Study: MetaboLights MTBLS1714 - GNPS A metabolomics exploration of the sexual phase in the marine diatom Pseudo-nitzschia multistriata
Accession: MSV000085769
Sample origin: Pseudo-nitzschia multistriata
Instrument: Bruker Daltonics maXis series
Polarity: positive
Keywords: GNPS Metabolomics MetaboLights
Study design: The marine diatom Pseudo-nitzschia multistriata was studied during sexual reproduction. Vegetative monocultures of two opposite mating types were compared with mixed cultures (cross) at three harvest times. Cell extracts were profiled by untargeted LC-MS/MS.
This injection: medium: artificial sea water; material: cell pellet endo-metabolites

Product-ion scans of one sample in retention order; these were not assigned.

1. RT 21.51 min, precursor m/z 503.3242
275.1163(16)
293.1264(100)
294.1298(16)
311.1369(14)
312.1404(4)
501.3759(5)
501.4277(10)
503.3246(46)

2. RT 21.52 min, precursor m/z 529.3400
275.1152(10)
293.1265(100)
294.1298(17)
311.1378(12)
529.3402(57)

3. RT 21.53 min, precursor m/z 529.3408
275.1153(13)
293.1266(100)
294.1300(17)
311.1375(14)
529.3403(60)

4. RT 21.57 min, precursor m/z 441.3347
315.1572(68)
441.3366(100)

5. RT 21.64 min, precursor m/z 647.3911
579.4006(11)
580.4041(4)
645.4986(2)
645.5403(3)
647.3911(100)

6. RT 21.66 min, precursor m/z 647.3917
579.4016(13)
580.4050(6)
645.5092(3)
647.3919(100)

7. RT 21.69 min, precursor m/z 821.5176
519.2917(5)
821.5162(100)

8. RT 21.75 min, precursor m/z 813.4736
381.3343(9)
745.4865(100)
746.4901(46)
747.4937(11)

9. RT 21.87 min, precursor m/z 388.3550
386.2980(3)
388.3554(100)

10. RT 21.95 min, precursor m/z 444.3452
110.0968(6)
138.0918(8)
442.3018(3)
442.3569(4)
444.3444(100)

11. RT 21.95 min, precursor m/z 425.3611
423.3451(23)
425.3602(100)

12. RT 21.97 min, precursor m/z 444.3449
110.0964(5)
138.0918(11)
168.1388(3)
442.3601(1)
444.3451(100)

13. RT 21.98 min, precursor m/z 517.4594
165.0909(7)
293.1266(4)
459.4162(14)
460.4193(5)
463.2822(51)
464.2856(9)
515.3715(5)
515.4091(7)
515.4427(44)
517.4584(100)

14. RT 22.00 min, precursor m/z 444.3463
110.0965(4)
112.0759(5)
138.0918(11)
168.1380(7)
442.3582(3)
444.3448(100)

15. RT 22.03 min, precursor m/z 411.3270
159.0453(29)
325.2542(12)
411.3270(100)

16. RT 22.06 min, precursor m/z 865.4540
83.0493(2)
181.0262(7)
797.5161(6)
798.5212(3)
865.4537(100)

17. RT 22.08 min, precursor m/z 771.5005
91.0540(1)
95.0856(1)
97.0290(1)
489.2448(5)
771.5014(100)

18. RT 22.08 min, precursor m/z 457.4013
455.3474(4)
455.3784(11)
457.4014(100)

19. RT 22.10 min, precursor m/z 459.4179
457.3490(4)
457.4026(17)
459.4175(100)

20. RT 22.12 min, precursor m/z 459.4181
160.0501(3)
457.3522(3)
457.4028(10)
459.4182(100)

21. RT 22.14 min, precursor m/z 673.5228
122.0968(6)
124.0871(12)
343.2240(8)
351.2502(7)
607.4343(19)
671.5251(5)
673.5229(100)

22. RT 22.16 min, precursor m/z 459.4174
160.0502(18)
161.0553(1)
209.0242(1)
457.3503(5)
457.4020(12)
459.4179(100)

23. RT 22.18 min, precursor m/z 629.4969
317.1725(3)
627.4949(2)
627.5296(3)
629.4963(100)

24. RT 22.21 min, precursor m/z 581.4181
89.0596(2)
133.0853(2)
271.1682(3)
305.2101(2)
311.2580(2)
327.1929(3)
581.4178(100)

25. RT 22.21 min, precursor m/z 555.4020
327.1934(4)
497.2804(4)
553.3431(5)
553.4821(6)
555.4013(100)

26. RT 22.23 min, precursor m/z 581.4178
89.0597(2)
119.0862(1)
271.1668(3)
305.2128(2)
311.2580(2)
327.1928(3)
333.2399(1)
507.4263(1)
581.4176(100)

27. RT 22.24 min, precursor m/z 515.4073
193.1202(100)
194.1237(10)
237.1103(33)
515.4061(5)

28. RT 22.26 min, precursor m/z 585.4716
583.4260(3)
583.4722(2)
585.4707(100)

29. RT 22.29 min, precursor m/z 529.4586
275.1164(4)
293.1268(18)
294.1301(3)
311.1383(2)
527.4439(25)
529.4590(100)

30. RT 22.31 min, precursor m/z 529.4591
275.1155(2)
293.1262(14)
294.1289(1)
311.1370(1)
527.4442(9)
529.4589(100)
